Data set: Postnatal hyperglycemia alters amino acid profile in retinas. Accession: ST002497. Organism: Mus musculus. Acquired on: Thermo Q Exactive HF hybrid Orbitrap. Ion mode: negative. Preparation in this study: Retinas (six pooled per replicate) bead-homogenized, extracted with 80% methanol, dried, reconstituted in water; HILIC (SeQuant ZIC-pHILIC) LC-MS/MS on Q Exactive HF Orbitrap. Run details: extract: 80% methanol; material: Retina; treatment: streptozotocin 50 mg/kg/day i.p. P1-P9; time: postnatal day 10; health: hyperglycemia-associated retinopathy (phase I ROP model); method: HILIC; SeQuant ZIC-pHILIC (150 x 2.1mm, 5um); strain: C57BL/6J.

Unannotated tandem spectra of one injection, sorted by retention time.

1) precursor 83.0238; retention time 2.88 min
73.7194, 6
78.0643, 6
83.0238, 100

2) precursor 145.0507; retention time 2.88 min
51.3092, 48
51.6245, 49
54.2579, 47
70.7127, 54
91.2634, 54
94.8264, 48
118.0396, 100
118.1911, 50

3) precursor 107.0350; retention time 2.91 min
65.0133, 100
66.0084, 9
107.0352, 81

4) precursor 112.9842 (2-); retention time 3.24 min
68.9945, 100

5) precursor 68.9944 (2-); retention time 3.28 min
68.9945, 100

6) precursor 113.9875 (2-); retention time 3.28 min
68.9945, 100
69.9978, 91
113.9879, 6

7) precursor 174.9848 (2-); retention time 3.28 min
50.5873, 11
64.9150, 10
65.0129, 9
68.9944, 66
75.3906, 11
85.4646, 10
92.0369, 8
100.5658, 14
112.9844, 100
134.0339, 10
148.0510, 12
156.7116, 10
167.2165, 9
187.3609, 9
190.4427, 9

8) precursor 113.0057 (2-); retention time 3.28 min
68.9945, 100

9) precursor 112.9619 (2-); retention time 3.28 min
68.9945, 100

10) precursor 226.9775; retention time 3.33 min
68.9945, 63
112.9843, 100

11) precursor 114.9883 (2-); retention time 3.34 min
68.9944, 100

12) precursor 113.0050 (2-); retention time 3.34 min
68.9944, 100

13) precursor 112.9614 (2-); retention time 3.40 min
68.9944, 100

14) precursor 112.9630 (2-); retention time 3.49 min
68.9945, 100

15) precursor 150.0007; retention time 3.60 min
67.0287, 4
103.0013, 1
108.0557, 3
109.0393, 3
116.9055, 1
150.0010, 100

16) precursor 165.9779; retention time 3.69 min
57.9744, 14
79.9562, 12
102.0337, 2
134.0058, 21
165.9780, 100

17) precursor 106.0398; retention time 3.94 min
54.0738, 1
64.0180, 17
65.0133, 21
106.0399, 100

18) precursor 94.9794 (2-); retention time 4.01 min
76.9688, 100
94.9794, 28

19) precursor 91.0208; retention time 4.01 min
50.0024, 7
59.9660, 16
74.9896, 100
75.9611, 5
91.0209, 9

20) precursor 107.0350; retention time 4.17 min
65.0133, 100
66.0085, 7
107.0352, 84

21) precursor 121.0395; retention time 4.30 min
60.6426, 69
72.4994, 95
78.2919, 69
102.2570, 77
111.4246, 77
121.0398, 100

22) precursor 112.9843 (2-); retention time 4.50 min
68.9945, 100

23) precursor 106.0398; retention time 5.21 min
64.0180, 13
65.0133, 17
93.0638, 2
106.0398, 100

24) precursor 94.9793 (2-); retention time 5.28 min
76.9688, 100
94.9794, 28

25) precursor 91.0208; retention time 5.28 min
50.0023, 7
59.9660, 19
74.9895, 100
75.9610, 6
91.0207, 11

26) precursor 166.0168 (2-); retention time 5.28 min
79.9561, 60
80.9639, 3
166.0170, 100

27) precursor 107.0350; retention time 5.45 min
65.0132, 100
66.0085, 6
107.0351, 71

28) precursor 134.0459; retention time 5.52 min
65.0131, 2
67.0788, 1
92.0241, 8
107.0351, 28
134.0461, 100

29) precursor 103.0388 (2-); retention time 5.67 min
51.6299, 8
57.0333, 100
70.0240, 8
72.0462, 8
78.2932, 10
103.0389, 58
115.4444, 9

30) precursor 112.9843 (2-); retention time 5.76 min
68.9945, 100

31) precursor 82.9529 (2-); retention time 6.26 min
66.9580, 11
82.9529, 100

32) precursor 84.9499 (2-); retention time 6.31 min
50.9930, 1
52.9602, 1
57.5754, 1
60.4572, 1
68.9550, 11
71.1931, 1
84.9500, 100
88.8135, 1
94.8856, 1
95.8363, 1

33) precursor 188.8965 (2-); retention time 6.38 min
82.9529, 100

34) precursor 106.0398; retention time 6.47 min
51.3068, 5
64.0181, 21
65.0133, 20
92.2938, 5
106.0399, 100

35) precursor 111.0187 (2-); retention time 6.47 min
50.0869, 11
59.1561, 10
75.1598, 9
104.5641, 9
111.0188, 100
115.4401, 10

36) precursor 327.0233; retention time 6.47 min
82.9529, 100
213.0636, 7

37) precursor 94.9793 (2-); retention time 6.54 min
76.9688, 100
94.9794, 25

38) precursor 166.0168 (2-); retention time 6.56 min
79.9562, 58
80.9640, 6
102.0551, 2
106.9796, 10
124.0066, 4
166.0170, 100

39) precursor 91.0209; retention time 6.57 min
59.9659, 12
74.9896, 100
75.9609, 4
91.0209, 6

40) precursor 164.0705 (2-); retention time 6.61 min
72.0079, 29
147.0442, 100
164.0708, 76

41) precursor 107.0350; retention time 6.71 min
65.0133, 100
66.0085, 10
107.0351, 78

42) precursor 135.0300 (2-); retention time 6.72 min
65.0133, 17
92.0242, 100
135.0301, 79

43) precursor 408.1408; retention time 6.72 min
82.0287, 4
110.0236, 9
147.0443, 5
152.0350, 5
164.0355, 8
164.0707, 47
200.0552, 16
212.1173, 12
212.1436, 13
243.0620, 100

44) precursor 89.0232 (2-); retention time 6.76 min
59.3641, 3
69.3597, 3
71.0126, 5
78.2892, 3
89.0232, 100
94.0880, 4
107.1685, 3

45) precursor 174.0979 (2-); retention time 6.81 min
75.0116, 29
156.0743, 100
174.0980, 83

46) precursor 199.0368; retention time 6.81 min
78.9578, 100
124.9997, 70
152.9950, 10
171.0051, 10
199.0371, 64

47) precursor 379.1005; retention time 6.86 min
65.0135, 5
92.0242, 25
135.0301, 100
243.0625, 4

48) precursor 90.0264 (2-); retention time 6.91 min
53.9962, 6
63.8116, 6
66.0048, 6
73.1813, 6
87.6632, 7
90.0266, 100
92.5393, 6

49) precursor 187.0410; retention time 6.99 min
71.0125, 2
115.0196, 37
187.0411, 100

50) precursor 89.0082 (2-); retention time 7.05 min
65.5433, 17
67.2173, 20
71.0126, 100
75.6549, 22
86.5093, 20
87.0074, 42
87.2000, 18
93.8141, 20
105.7933, 20

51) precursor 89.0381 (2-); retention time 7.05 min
71.0126, 100
87.0076, 52

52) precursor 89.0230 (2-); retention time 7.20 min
57.7222, 1
58.7574, 1
71.0127, 5
87.0077, 2
89.0232, 100
107.2161, 1

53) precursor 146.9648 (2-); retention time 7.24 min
61.9872, 100

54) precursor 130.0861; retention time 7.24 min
55.0285, 5
69.9155, 5
130.0862, 100

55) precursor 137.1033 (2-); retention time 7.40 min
59.7254, 6
62.6792, 6
73.3860, 6
77.1722, 7
100.5641, 6
137.1035, 100
145.7354, 7
157.1250, 6

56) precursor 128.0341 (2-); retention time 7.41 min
95.4327, 7
128.0340, 100

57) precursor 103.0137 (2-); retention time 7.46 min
51.2907, 49
59.0240, 100
68.5356, 43
100.5612, 56

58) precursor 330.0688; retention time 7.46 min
61.9872, 100
213.0511, 10

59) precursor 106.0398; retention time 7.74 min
64.0182, 14
65.0132, 15
66.0207, 4
106.0399, 100

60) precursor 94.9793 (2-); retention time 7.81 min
76.9688, 100
94.9794, 27

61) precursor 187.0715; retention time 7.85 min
54.9428, 5
58.0286, 69
83.9189, 5
84.0438, 7
101.0706, 11
125.0710, 91
127.0502, 100
128.0341, 16
143.0814, 8
145.0609, 93
169.0609, 42
187.0718, 92

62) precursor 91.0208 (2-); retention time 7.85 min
59.9660, 16
74.9895, 100
91.0210, 10
93.0001, 53

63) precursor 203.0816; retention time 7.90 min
72.0079, 23
74.0235, 24
116.0494, 74
142.0653, 20
159.0917, 27
186.0558, 7
203.0819, 100

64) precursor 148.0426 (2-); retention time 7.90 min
58.1443, 74
62.6802, 77
80.9446, 71
121.9068, 71
157.1389, 100

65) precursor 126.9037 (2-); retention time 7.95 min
52.7765, 1
73.8320, 1
78.6990, 1
79.6128, 1
91.8975, 1
93.6909, 1
102.6151, 1
107.5216, 1
114.0978, 1
115.3885, 1
126.9039, 100

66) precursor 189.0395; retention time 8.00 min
68.9969, 4
99.0075, 19
129.0182, 100
174.0160, 25
189.0398, 33

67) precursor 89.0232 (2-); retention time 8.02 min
60.1460, 6
62.6795, 6
67.2940, 6
78.6617, 6
89.0232, 100

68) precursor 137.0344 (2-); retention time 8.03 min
54.4524, 4
65.5639, 4
74.1711, 4
82.2260, 4
93.0446, 100
101.2176, 6
108.7102, 5
137.0350, 7

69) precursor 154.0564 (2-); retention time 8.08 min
62.8633, 46
68.4984, 45
76.0240, 46
79.5381, 44
79.6956, 52
105.0497, 75
119.9085, 51
154.0565, 100

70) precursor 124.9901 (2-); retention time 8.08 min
79.9562, 85
94.9796, 49
106.9795, 13
124.9903, 100

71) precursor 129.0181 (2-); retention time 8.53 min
67.0177, 100
100.6816, 58
138.5589, 70

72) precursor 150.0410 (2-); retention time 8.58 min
66.0085, 22
107.0350, 5
108.0190, 9
126.0298, 9
133.0144, 100
150.0412, 54

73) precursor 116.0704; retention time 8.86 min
50.8990, 9
51.0769, 10
52.0692, 9
58.9032, 9
65.0812, 8
68.0372, 11
77.9705, 10
82.9624, 8
83.0576, 10
84.8658, 8
92.1073, 10
93.0170, 8
98.0950, 8
109.8856, 9
112.1197, 8
116.0704, 100

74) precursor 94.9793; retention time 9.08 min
76.9688, 100
94.9794, 28
